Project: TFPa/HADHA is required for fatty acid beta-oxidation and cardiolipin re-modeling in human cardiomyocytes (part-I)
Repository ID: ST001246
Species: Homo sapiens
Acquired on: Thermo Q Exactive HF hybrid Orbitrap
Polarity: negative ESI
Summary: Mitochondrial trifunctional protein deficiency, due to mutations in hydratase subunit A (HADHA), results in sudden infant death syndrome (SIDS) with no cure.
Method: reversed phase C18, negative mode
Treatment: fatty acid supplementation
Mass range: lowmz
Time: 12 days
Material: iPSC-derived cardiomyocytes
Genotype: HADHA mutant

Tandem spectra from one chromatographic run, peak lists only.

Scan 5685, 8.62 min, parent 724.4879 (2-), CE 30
(279.2330,100) (281.2487,39) (415.2264,13) (152.9949,13) (280.2364,7)

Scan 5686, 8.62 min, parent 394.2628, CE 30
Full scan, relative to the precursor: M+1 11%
(220.2486,100) (104.8552,94) (220.2691,87) (353.1049,74)

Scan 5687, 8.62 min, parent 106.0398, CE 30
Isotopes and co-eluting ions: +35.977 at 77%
(106.0398,100) (72.5578,5) (80.2880,4) (81.0481,4) (83.0225,4) (85.4200,3)

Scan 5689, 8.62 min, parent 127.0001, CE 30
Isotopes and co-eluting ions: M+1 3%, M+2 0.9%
(84.6412,100) (93.6613,92) (112.6920,90) (101.0471,87) (101.0915,84)

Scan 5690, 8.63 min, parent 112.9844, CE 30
(103.5386,100) (101.4814,87) (90.5430,86)

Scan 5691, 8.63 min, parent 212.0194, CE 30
(148.1121,100) (146.0965,43) (141.0005,29) (92.0493,28) (136.0427,20) (156.0116,19) (134.0270,6)

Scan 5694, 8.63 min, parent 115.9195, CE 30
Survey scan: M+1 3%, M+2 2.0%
(115.9195,100) (89.0134,26) (99.9246,21)

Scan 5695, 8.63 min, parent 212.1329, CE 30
(148.1122,100) (146.0966,42) (92.0493,33) (141.0005,30) (156.0115,21) (136.0428,19) (134.0271,6)

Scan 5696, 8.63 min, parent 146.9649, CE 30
(90.1493,100) (70.9563,83) (106.6524,78)

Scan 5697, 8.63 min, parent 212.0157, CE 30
(148.1122,100) (146.0965,46) (141.0004,30) (92.0493,28) (156.0113,24) (136.0427,23) (212.0126,9)

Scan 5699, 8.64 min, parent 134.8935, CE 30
(134.8936,100) (99.9245,3)

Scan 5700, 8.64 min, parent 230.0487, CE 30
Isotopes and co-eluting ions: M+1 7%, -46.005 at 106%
(218.0118,100) (184.0418,51) (110.8577,26) (214.1649,25) (103.1257,24)

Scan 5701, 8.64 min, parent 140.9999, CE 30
(116.0163,100) (101.9243,97) (122.1361,83)

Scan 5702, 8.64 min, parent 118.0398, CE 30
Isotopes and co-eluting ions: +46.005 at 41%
(118.0383,100) (100.9246,62) (91.0288,48)

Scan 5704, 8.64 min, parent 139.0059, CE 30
(96.9589,100) (139.0062,35) (76.4010,5) (73.1576,4)

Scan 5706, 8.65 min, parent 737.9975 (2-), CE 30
(279.2330,100) (307.2642,28) (281.2484,20) (305.2485,19) (280.2363,19) (152.9948,17) (415.2269,16) (215.5611,7) (308.2673,6) (282.2530,5) (306.2528,5)

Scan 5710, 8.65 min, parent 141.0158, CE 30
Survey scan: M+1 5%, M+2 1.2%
(102.0045,100) (124.8847,96)

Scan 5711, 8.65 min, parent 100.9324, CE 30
(100.9324,100) (99.9246,59)

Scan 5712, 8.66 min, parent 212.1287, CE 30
(148.1122,100) (146.0965,45) (141.0004,30) (92.0493,28) (136.0427,23) (156.0116,19)

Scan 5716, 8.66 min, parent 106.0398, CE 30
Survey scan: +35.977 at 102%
(106.0398,100) (80.8980,3)

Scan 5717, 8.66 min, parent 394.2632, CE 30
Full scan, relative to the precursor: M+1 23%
(220.7514,100) (240.6183,84) (302.5877,66) (220.0380,55) (107.9461,54)

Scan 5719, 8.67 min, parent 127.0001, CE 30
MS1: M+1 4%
(76.7870,100)

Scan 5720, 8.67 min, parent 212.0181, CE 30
(148.1122,100) (146.0965,40) (92.0493,31) (141.0005,29) (136.0427,19) (156.0116,17) (134.0271,5)

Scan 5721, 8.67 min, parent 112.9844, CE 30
(78.1509,100) (110.3397,93)

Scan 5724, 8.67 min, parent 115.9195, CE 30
(115.9195,100) (99.9245,28) (89.0134,22) (103.1169,5)

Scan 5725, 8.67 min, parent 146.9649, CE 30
(131.8314,100) (89.1812,97)

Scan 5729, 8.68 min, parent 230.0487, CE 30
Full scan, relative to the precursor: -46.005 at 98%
(218.1027,100) (184.0435,34) (115.7421,28) (71.4297,26)

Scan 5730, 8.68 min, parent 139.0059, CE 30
(96.9588,100) (139.0060,35) (127.2228,6) (112.9098,5) (109.2939,5)

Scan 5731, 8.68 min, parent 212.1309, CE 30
(148.1122,100) (146.0965,48) (141.0005,35) (92.0493,30) (136.0426,22) (156.0114,22)

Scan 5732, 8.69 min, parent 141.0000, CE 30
(138.5374,100) (132.9389,81) (92.7131,78) (88.2396,77) (98.6866,76) (113.3632,73)

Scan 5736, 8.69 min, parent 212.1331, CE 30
(148.1121,100) (146.0964,50) (92.0493,30) (141.0004,29) (136.0425,22) (156.0115,22) (134.0271,7)

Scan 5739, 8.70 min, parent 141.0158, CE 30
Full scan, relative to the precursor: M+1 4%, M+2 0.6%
(141.0194,100) (123.3045,96) (124.7023,81) (71.1278,81) (115.1358,75) (110.7474,73)

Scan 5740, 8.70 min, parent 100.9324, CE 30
(100.9323,100) (80.9064,1)

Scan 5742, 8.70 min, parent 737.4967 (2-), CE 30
(279.2329,100) (281.2489,47) (305.2493,34) (280.2370,23) (152.9948,20) (415.2264,12) (307.2636,12) (220.7543,6) (306.2534,6) (677.6675,5) (282.2529,5)

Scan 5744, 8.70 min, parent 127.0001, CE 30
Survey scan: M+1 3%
(78.3839,100)

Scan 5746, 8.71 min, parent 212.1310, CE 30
(148.1122,100) (146.0965,47) (141.0005,35) (92.0493,28) (156.0114,22) (136.0427,21)

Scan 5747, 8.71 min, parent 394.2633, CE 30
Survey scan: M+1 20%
(220.7645,100) (213.1475,84) (96.0973,79) (183.8508,78) (161.8855,69)

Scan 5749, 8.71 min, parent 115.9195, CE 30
(115.9195,100) (99.9247,27) (89.0135,15)

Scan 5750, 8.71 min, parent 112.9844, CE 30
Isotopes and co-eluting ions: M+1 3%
(76.8954,100) (101.8853,90) (104.6159,83)

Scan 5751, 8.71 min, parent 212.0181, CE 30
(148.1122,100) (146.0965,46) (141.0004,30) (92.0493,26) (136.0428,22) (156.0116,20) (134.0268,6)

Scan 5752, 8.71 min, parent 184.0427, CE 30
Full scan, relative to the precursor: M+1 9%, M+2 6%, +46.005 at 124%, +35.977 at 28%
(184.0428,100) (166.0318,13) (76.9688,7) (94.9793,3) (182.0273,1) (103.0561,1) (100.9826,1)

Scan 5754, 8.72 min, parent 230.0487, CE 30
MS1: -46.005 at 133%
(217.7232,100) (184.0439,41) (175.7197,27) (212.7680,25) (82.1921,25)

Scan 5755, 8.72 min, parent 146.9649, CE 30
(73.6936,100) (99.8226,99) (86.2115,96) (87.0536,86)

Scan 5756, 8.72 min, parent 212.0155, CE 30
(148.1122,100) (146.0966,45) (92.0494,31) (141.0004,31) (136.0427,23) (156.0115,18) (134.0268,6)

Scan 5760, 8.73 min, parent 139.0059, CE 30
(96.9588,100) (139.0055,33) (119.9685,5) (126.1375,5)

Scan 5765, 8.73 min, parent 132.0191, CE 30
(77.0132,100) (91.0290,85) (88.2769,60) (95.4851,59)

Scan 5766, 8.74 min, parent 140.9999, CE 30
(119.7630,100) (90.6741,92) (98.4377,83) (135.7187,79) (75.0354,77) (92.9434,73)

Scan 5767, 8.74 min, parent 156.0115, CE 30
(156.0115,100) (92.0493,39) (79.9798,2)

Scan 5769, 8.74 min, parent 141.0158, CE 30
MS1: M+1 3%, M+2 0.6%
(141.0188,100) (99.9961,47) (121.9376,46) (73.9077,43) (125.0227,41)

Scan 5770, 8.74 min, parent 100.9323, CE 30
(100.9323,100) (99.9246,54)

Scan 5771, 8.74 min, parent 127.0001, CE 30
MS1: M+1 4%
(89.0488,100) (78.9456,97)
